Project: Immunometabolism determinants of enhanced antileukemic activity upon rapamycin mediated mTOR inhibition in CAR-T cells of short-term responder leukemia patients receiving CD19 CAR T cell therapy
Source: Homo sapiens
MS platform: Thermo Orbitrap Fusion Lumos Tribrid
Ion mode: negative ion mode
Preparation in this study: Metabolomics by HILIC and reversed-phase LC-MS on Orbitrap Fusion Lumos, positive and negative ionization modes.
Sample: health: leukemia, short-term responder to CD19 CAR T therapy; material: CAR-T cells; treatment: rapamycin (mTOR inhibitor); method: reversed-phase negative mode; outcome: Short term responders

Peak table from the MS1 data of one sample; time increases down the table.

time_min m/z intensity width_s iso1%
13.45 421.0296 4.9e5 45 -
13.45 423.0271 4.5e5 48 -
13.45 390.9835 2.3e5 27 -
13.45 611.0341 2.0e5 7 -
13.46 421.1556 6.9e5 4 -
13.46 271.1914 6.5e5 4 -
13.46 258.9812 2.9e5 9 -
13.47 401.0418 5.3e5 52 -
13.47 323.1503 2.5e5 3 -
13.48 362.9888 4.8e5 56 -
13.48 433.0483 4.8e5 67 -
13.48 361.1633 2.3e5 2 -
13.48 491.0531 2.3e5 11 -
13.48 435.0450 2.2e5 18 -
13.48 474.2856 2.1e5 26 -
13.49 429.0366 5.1e5 70 -
13.49 441.0364 4.2e5 59 -
13.49 295.1551 2.6e5 2 -
13.49 425.0424 2.6e5 42 -
13.49 447.0457 2.3e5 22 -
13.49 548.9994 2.2e5 12 -
13.49 154.9926 1.7e5 3 -
13.50 387.0074 6.6e5 55 -
13.50 427.0207 5.9e5 68 -
13.50 427.0402 3.1e5 102 -
13.50 405.0361 2.3e5 33 -
13.50 194.9243 1.9e5 6 -
13.51 443.0332 3.8e5 63 -
13.51 484.9867 2.0e5 9 -
13.51 299.1865 1.7e5 7 -
13.53 327.2179 2.4e5 12 -
13.54 427.0020 7.1e5 61 -
13.54 407.0141 6.8e5 54 -
13.54 401.0228 6.0e5 50 -
13.54 473.0428 3.5e5 55 -
13.54 249.1496 3.1e5 3 -
13.54 485.0429 2.9e5 58 -
13.54 329.2335 2.5e5 16 -
13.54 255.1966 2.3e5 5 -
13.54 270.9813 2.2e5 6 -
13.54 829.5779 1.7e5 3 -
13.56 475.0206 7.2e5 63 -
13.56 413.0244 6.1e5 99 -
13.56 400.9863 4.9e5 51 -
13.56 449.0431 4.1e5 54 -
13.56 553.0497 2.9e5 57 -
13.56 541.0501 2.7e5 67 -
13.56 563.0531 2.1e5 11 -
13.56 457.0490 1.9e5 14 -
13.57 392.9982 6.9e5 49 -
13.57 453.0363 3.6e5 58 -
13.57 311.1867 2.5e5 3 -
13.57 591.0478 2.3e5 6 -
13.57 285.0161 2.1e5 12 -
13.57 423.0456 2.1e5 9 -
13.58 429.0174 6.7e5 62 -
13.58 461.0241 5.6e5 60 -
13.58 178.9932 2.1e5 7 -
13.58 593.0253 2.0e5 9 -
13.58 409.0114 6.7e5 59 -
13.58 481.0299 5.7e5 59 -
13.58 493.0301 5.4e5 57 -
13.58 445.0309 5.2e5 103 -
13.58 356.9791 3.7e5 24 -
13.58 448.9864 3.6e5 45 -
13.58 521.0429 3.6e5 62 -
13.58 505.0493 2.8e5 38 -
13.58 475.0589 1.9e5 21 -
13.58 380.9795 1.9e5 9 -
13.58 627.0291 1.9e5 7 -
13.59 473.2822 6.4e5 69 30
13.59 420.9925 5.2e5 48 -
13.59 505.0308 4.5e5 63 -
13.59 410.9897 4.4e5 57 -
13.59 263.1288 3.6e5 3 -
13.59 460.9865 2.9e5 29 -
13.59 320.9788 2.6e5 11 -
13.59 503.0528 2.2e5 21 -
13.59 416.9808 2.2e5 19 -
13.59 329.0229 1.9e5 3 -
13.59 519.0466 1.9e5 7 -
13.60 360.9919 5.7e5 48 -
13.60 263.1652 4.3e5 3 -
13.60 437.0423 1.9e5 3 -
13.61 340.9848 5.7e5 26 -
13.61 433.0296 4.7e5 56 -
13.61 499.0400 4.6e5 55 -
13.62 352.9856 4.5e5 60 -
13.62 371.0659 4.1e5 6 -
13.62 368.9793 3.1e5 44 -
13.62 527.0518 2.8e5 54 -
13.62 548.9990 2.4e5 12 -
13.63 491.0145 6.7e5 52 -
13.63 507.0270 5.8e5 59 -
13.63 388.9857 5.0e5 36 -
13.63 315.2543 3.3e5 3 -
13.63 426.9834 2.2e5 13 -
13.64 432.9924 6.2e5 48 -
13.64 463.0395 4.2e5 52 -
13.64 465.0366 3.7e5 77 -
